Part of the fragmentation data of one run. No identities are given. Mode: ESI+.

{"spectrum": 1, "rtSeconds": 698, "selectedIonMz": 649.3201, "ms2": [[111.0554, 86], [269.0837, 70], [270.0909, 67], [328.1144, 86], [336.1515, 1000], [337.1600, 116], [350.1175, 67], [363.1823, 71], [366.1001, 90], [376.0673, 95], [412.3245, 254], [413.3259, 147], [430.3233, 73], [647.3939, 81]]}

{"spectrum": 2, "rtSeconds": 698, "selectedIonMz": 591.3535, "ms2": [[130.0644, 325], [133.0847, 216], [289.1513, 207], [295.1396, 250], [296.1363, 286], [300.1374, 218], [333.1871, 252], [334.1490, 1000], [336.1483, 786], [342.0963, 205], [553.3148, 262], [573.3307, 266], [575.3266, 218], [589.3042, 368]]}

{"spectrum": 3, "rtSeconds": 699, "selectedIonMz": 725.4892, "ms2": [[321.1278, 30], [389.1662, 90], [390.1603, 31], [391.1697, 70], [396.1779, 35], [412.3200, 1000], [413.3259, 273], [414.3293, 108], [464.2312, 39], [467.2202, 33], [722.4387, 45]]}

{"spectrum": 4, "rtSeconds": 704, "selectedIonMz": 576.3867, "ms2": [[130.0607, 49], [292.0995, 49], [301.1340, 42], [312.1303, 33], [325.1098, 33], [333.1856, 37], [334.1674, 48], [462.2079, 31], [544.3479, 36], [558.3511, 84], [559.3546, 39], [560.2974, 71], [574.3120, 66], [576.3833, 1000]]}

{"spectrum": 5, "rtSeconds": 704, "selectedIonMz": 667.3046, "ms2": [[130.0651, 210], [131.0617, 58], [276.1107, 47], [292.1153, 78], [295.1287, 44], [298.1179, 47], [334.1526, 1000], [335.1526, 233], [336.1561, 60], [356.1472, 62], [395.0702, 47], [648.2145, 56], [665.3268, 96], [667.2978, 84]]}

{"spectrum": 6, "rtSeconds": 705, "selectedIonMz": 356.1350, "ms2": [[106.0628, 91], [107.0850, 57], [121.0726, 88], [122.0751, 54], [256.1230, 63], [268.1283, 71], [269.1554, 58], [286.1401, 1000], [287.1484, 269], [298.1405, 585], [299.1392, 151], [337.1696, 76], [339.0729, 59], [354.1954, 607]]}

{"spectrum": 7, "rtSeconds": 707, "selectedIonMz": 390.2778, "ms2": [[98.0918, 102], [105.0361, 25], [121.0278, 44], [144.1003, 25], [334.2491, 38], [345.2016, 28], [348.2621, 28], [349.2745, 84], [373.1818, 34], [375.2511, 82], [376.2634, 116], [377.2690, 343], [388.2675, 37], [390.2763, 1000]]}

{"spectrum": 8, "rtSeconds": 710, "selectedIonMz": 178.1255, "ms2": [[77.0716, 30], [93.0667, 41], [103.0587, 108], [105.0696, 1000], [106.0753, 128], [120.0367, 33], [130.0365, 34]]}

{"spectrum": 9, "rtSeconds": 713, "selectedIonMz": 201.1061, "ms2": [[94.0583, 296], [103.0640, 341], [104.0504, 800], [105.0577, 763], [107.0461, 896], [109.0935, 526], [114.0536, 311], [115.0523, 867], [116.1007, 319], [117.0778, 370], [118.0313, 771], [119.0446, 978], [120.0473, 1000], [128.0483, 504]]}

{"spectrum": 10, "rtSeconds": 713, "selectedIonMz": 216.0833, "ms2": [[91.0477, 306], [95.0411, 432], [103.0317, 351], [107.0835, 450], [115.0709, 685], [116.0437, 577], [117.0572, 324], [118.0450, 333], [121.0749, 1000], [127.0928, 360], [128.0639, 478], [141.0521, 387], [155.0547, 802], [192.0932, 541]]}

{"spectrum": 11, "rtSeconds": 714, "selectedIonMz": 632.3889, "ms2": [[133.0906, 487], [267.0721, 407], [277.1281, 382], [291.1025, 553], [332.0085, 427], [333.1874, 749], [351.1327, 538], [392.2910, 467], [410.3005, 422], [553.3173, 397], [597.3363, 1000], [629.2159, 553], [629.3418, 432], [630.3410, 557]]}

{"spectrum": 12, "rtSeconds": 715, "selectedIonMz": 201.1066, "ms2": [[91.0565, 333], [93.0584, 236], [100.0164, 385], [103.0485, 236], [104.0482, 533], [107.0516, 1000], [117.0512, 502], [118.0400, 205], [119.0393, 446], [120.0407, 595], [131.0419, 215], [133.0434, 267], [155.1033, 215], [157.0691, 226]]}

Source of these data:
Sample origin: Bacteria (unidentified marine isolate)
Acquired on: micrOTOF-Q II
Preparation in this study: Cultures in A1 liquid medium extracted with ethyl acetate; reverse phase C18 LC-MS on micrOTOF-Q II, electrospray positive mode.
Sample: insecticidal activity class: C; medium: A1 liquid medium; material: bacterial culture extract; method: C18 reverse phase, ESI positive, micrOTOF-Q II; extract: ethyl acetate
Data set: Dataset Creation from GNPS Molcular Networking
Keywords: Marine, Bacteria
Repository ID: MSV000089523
